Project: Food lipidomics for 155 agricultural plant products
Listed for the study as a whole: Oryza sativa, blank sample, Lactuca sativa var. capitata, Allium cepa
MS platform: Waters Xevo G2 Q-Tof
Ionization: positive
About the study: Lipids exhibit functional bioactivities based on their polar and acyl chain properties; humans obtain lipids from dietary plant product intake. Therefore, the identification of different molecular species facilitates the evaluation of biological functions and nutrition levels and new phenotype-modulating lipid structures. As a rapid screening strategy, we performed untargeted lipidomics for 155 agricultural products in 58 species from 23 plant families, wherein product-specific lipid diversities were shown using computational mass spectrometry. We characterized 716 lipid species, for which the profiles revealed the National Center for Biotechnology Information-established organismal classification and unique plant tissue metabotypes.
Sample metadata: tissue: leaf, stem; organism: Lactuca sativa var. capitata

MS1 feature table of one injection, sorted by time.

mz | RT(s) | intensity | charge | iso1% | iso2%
129.1023 | 555 | 6.9e2 | - | - | -
747.6150 | 555 | 6.8e2 | - | - | -
1083.7585 | 555 | 6.4e2 | - | - | -
853.8086 | 555 | 4.7e2 | - | - | -
891.8245 | 555 | 4.0e2 | - | - | -
997.8145 | 555 | 3.4e2 | - | - | -
1036.8971 | 555 | 2.7e2 | - | - | -
956.8453 | 555 | 7.1e2 | - | - | -
432.3643 | 555 | 5.9e2 | - | - | -
611.6602 | 555 | 5.7e2 | - | - | -
890.7810 | 555 | 5.5e2 | - | - | -
854.8001 | 555 | 3.1e2 | - | - | -
209.0822 | 555 | 2.8e2 | - | - | -
1022.8651 | 556 | 8.3e2 | - | - | -
849.7435 | 556 | 5.1e2 | 1 | 38 | -
852.7889 | 556 | 3.8e2 | - | - | -
712.5013 | 556 | 3.5e2 | - | - | -
997.9091 | 556 | 3.4e2 | - | - | -
758.5678 | 556 | 3.3e2 | - | - | -
1006.8622 | 556 | 2.9e2 | - | - | -
338.3463 | 556 | 2.8e2 | - | - | -
397.3697 | 556 | 2.5e2 | - | - | -
728.7285 | 556 | 3.9e2 | 1 | 57 | -
735.6672 | 556 | 3.8e2 | - | - | -
125.1036 | 556 | 2.3e2 | - | - | -
638.6879 | 556 | 6.4e2 | 1 | 60 | -
888.7611 | 556 | 5.7e2 | - | - | -
985.8138 | 556 | 7.9e2 | - | - | -
871.5801 | 556 | 3.6e2 | - | - | -
983.8419 | 556 | 3.5e2 | - | - | -
869.6746 | 556 | 3.2e2 | - | - | -
279.2336 | 557 | 4.3e2 | - | - | -
714.5092 | 557 | 4.1e2 | - | - | -
782.5598 | 557 | 3.9e2 | - | - | -
747.6007 | 557 | 3.4e2 | - | - | -
781.5641 | 557 | 2.8e2 | - | - | -
1033.8907 | 557 | 4.2e2 | - | - | -
1033.8417 | 557 | 3.0e2 | - | - | -
1096.9447 | 557 | 2.7e2 | - | - | -
1001.7956 | 557 | 2.7e2 | - | - | -
188.9580 | 557 | 9.7e2 | - | - | -
149.9316 | 557 | 9.6e2 | - | - | -
171.1442 | 557 | 4.7e2 | - | - | -
956.8821 | 557 | 4.4e2 | - | - | -
834.7265 | 557 | 3.6e2 | - | - | -
677.6189 | 557 | 3.1e2 | - | - | -
890.8015 | 557 | 7.3e2 | 1 | 67 | -
169.1297 | 557 | 6.2e2 | - | - | -
893.5591 | 557 | 2.7e2 | - | - | -
695.4541 | 557 | 2.5e2 | - | - | -
869.6839 | 557 | 2.5e2 | - | - | -
593.6299 | 558 | 6.0e2 | - | - | -
728.7158 | 558 | 5.1e2 | - | - | -
878.8076 | 558 | 4.0e2 | - | - | -
876.7852 | 558 | 3.7e2 | - | - | -
694.6346 | 558 | 1.1e3 | - | - | -
889.7809 | 558 | 5.8e2 | - | - | -
1024.8949 | 558 | 3.9e2 | 1 | 78 | -
128.1078 | 558 | 3.1e2 | - | - | -
279.0945 | 558 | 3.1e2 | - | - | -
1050.9226 | 558 | 2.4e2 | - | - | -
409.3831 | 558 | 7.3e2 | - | - | -
1024.9125 | 558 | 4.1e2 | - | - | -
944.8429 | 558 | 3.6e2 | - | - | -
918.8328 | 558 | 3.4e2 | - | - | -
1009.9049 | 558 | 2.6e2 | - | - | -
170.1280 | 558 | 9.4e2 | - | - | -
996.8837 | 558 | 5.6e2 | 1 | 59 | -
758.5540 | 558 | 2.9e2 | - | - | -
151.1251 | 558 | 2.7e2 | - | - | -
445.3676 | 558 | 2.6e2 | - | - | -
714.5058 | 559 | 5.4e2 | - | - | -
395.3665 | 559 | 4.3e2 | - | - | -
171.1489 | 559 | 3.6e2 | - | - | -
139.1200 | 559 | 3.0e2 | - | - | -
167.0322 | 559 | 5.4e2 | - | - | -
693.6325 | 559 | 3.3e2 | - | - | -
986.8297 | 559 | 2.4e2 | - | - | -
183.1508 | 559 | 4.0e2 | - | - | -
984.8867 | 559 | 2.9e2 | - | - | -
156.1367 | 559 | 2.4e2 | - | - | -
834.7394 | 560 | 2.7e2 | - | - | -
943.8637 | 560 | 9.8e2 | - | - | -
207.1599 | 560 | 5.0e2 | - | - | -
888.7720 | 560 | 3.0e2 | - | - | -
970.8768 | 560 | 1.1e3 | - | - | -
190.9526 | 560 | 8.4e2 | - | - | -
1009.8939 | 560 | 6.0e2 | - | - | -
995.8448 | 560 | 4.3e2 | - | - | -
712.4952 | 560 | 4.0e2 | - | - | -
943.8400 | 561 | 9.8e2 | - | - | -
944.8587 | 561 | 5.6e2 | - | - | -
880.8233 | 561 | 4.9e2 | - | - | -
1010.8805 | 561 | 3.7e2 | - | - | -
392.2892 | 561 | 3.6e2 | - | - | -
956.8868 | 561 | 3.5e2 | - | - | -
171.1506 | 561 | 3.3e2 | - | - | -
973.8212 | 561 | 3.1e2 | - | - | -
139.1234 | 561 | 8.2e2 | - | - | -
149.0240 | 561 | 6.9e2 | - | - | -
